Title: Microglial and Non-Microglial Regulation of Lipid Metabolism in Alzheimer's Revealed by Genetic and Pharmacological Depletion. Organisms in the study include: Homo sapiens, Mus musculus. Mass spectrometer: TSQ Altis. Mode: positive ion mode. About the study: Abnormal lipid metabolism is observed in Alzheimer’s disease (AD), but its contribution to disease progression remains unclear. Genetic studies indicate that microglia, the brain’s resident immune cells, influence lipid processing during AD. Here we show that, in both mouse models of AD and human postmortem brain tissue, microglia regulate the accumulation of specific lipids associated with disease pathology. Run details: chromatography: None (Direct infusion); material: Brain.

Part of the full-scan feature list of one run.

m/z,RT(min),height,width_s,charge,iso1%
610.4,0.85,3.4e5,11,-,-
717.7,0.85,3.3e5,25,-,-
730.5,0.86,8.8e5,10,1,68
732.4,0.86,5.8e5,274,-,-
808.0,0.86,5.7e5,6,-,-
733.3,0.86,4.5e5,21,-,-
830.7,0.86,3.9e5,7,-,-
960.5,0.86,3.2e5,290,-,-
623.6,0.86,3.2e5,7,-,-
577.3,0.87,7.7e5,9,-,-
567.3,0.87,5.2e5,13,-,-
835.8,0.87,4.2e5,9,-,-
653.7,0.87,4.1e5,3,-,-
658.4,0.87,3.9e5,15,-,-
893.5,0.87,3.7e5,310,-,-
576.0,0.87,3.6e5,4,-,-
932.1,0.87,3.3e5,8,-,-
669.4,0.88,1.5e6,4,1,52
947.9,0.88,5.1e5,3,-,-
578.4,0.88,4.9e5,13,-,-
751.9,0.88,4.3e5,250,-,-
556.8,0.88,4.3e5,10,-,-
875.7,0.88,3.9e5,22,-,-
688.1,0.88,3.6e5,19,-,-
647.4,0.88,3.5e5,275,-,-
561.5,0.88,3.4e5,9,-,-
606.4,0.89,1.3e6,2,-,-
607.3,0.89,1.2e6,2,1,49
924.6,0.89,5.7e5,3,-,-
763.3,0.89,4.8e5,258,-,-
611.1,0.89,4.5e5,22,-,-
609.9,0.89,4.4e5,5,-,-
590.0,0.89,4.2e5,3,-,-
513.7,0.89,3.6e5,5,-,-
620.9,0.89,3.5e5,11,-,-
861.7,0.89,3.2e5,10,-,-
556.3,0.90,4.9e5,7,-,-
691.5,0.90,4.4e5,19,-,-
716.4,0.90,4.0e5,8,-,-
836.3,0.90,3.8e5,4,-,-
570.1,0.90,3.7e5,6,-,-
940.4,0.90,3.6e5,259,-,-
529.9,0.90,3.6e5,6,-,-
610.7,0.90,3.6e5,6,-,-
976.5,0.90,3.2e5,261,-,-
638.3,0.90,3.2e5,266,-,-
635.3,0.90,3.2e5,256,-,-
736.5,0.90,1.2e6,5,-,-
735.5,0.90,1.1e6,9,-,-
551.3,0.90,4.9e5,23,-,-
573.0,0.90,4.9e5,3,-,-
555.6,0.90,4.5e5,7,-,-
594.5,0.90,4.3e5,12,-,-
572.2,0.90,3.5e5,6,-,-
648.1,0.90,3.3e5,7,-,-
649.0,0.90,3.2e5,256,-,-
641.4,0.91,7.4e5,3,-,-
640.7,0.91,6.9e5,4,-,-
642.4,0.91,6.3e5,249,-,-
574.9,0.91,4.7e5,3,-,-
580.3,0.91,4.4e5,11,-,-
657.0,0.91,4.0e5,11,-,-
677.5,0.91,3.8e5,254,-,-
916.6,0.91,3.6e5,255,-,-
598.2,0.92,1.1e6,3,-,-
599.2,0.92,9.1e5,3,-,-
748.5,0.92,5.0e5,256,-,-
871.7,0.92,4.7e5,6,-,-
869.5,0.92,4.6e5,264,-,-
602.2,0.92,4.3e5,8,-,-
524.9,0.92,4.3e5,5,-,-
517.0,0.92,4.2e5,11,-,-
561.3,0.92,3.9e5,19,-,-
531.2,0.92,3.7e5,30,-,-
618.4,0.92,3.6e5,271,-,-
974.5,0.92,3.5e5,258,-,-
703.5,0.92,3.4e5,6,-,-
701.9,0.92,3.3e5,4,-,-
858.5,0.93,5.7e5,16,-,-
749.4,0.93,5.3e5,31,-,-
684.8,0.93,4.0e5,10,-,-
845.3,0.93,4.0e5,250,-,-
726.1,0.93,3.9e5,10,-,-
508.3,0.93,3.7e5,33,-,-
891.7,0.93,3.5e5,8,-,-
621.4,0.93,3.5e5,252,-,-
782.5,0.94,4.3e6,2,1,49
876.8,0.94,4.5e5,253,-,-
628.7,0.94,3.6e5,6,-,-
634.7,0.94,3.5e5,255,-,-
612.9,0.94,3.5e5,247,-,-
942.7,0.94,3.4e5,274,-,-
666.3,0.94,3.2e5,286,-,-
718.5,0.95,6.8e5,4,-,-
778.8,0.95,5.1e5,250,-,-
750.3,0.95,4.9e5,11,-,-
590.4,0.95,4.5e5,23,-,-
899.6,0.95,3.8e5,12,-,-
678.7,0.95,3.5e5,5,-,-
663.2,0.95,3.3e5,249,-,-
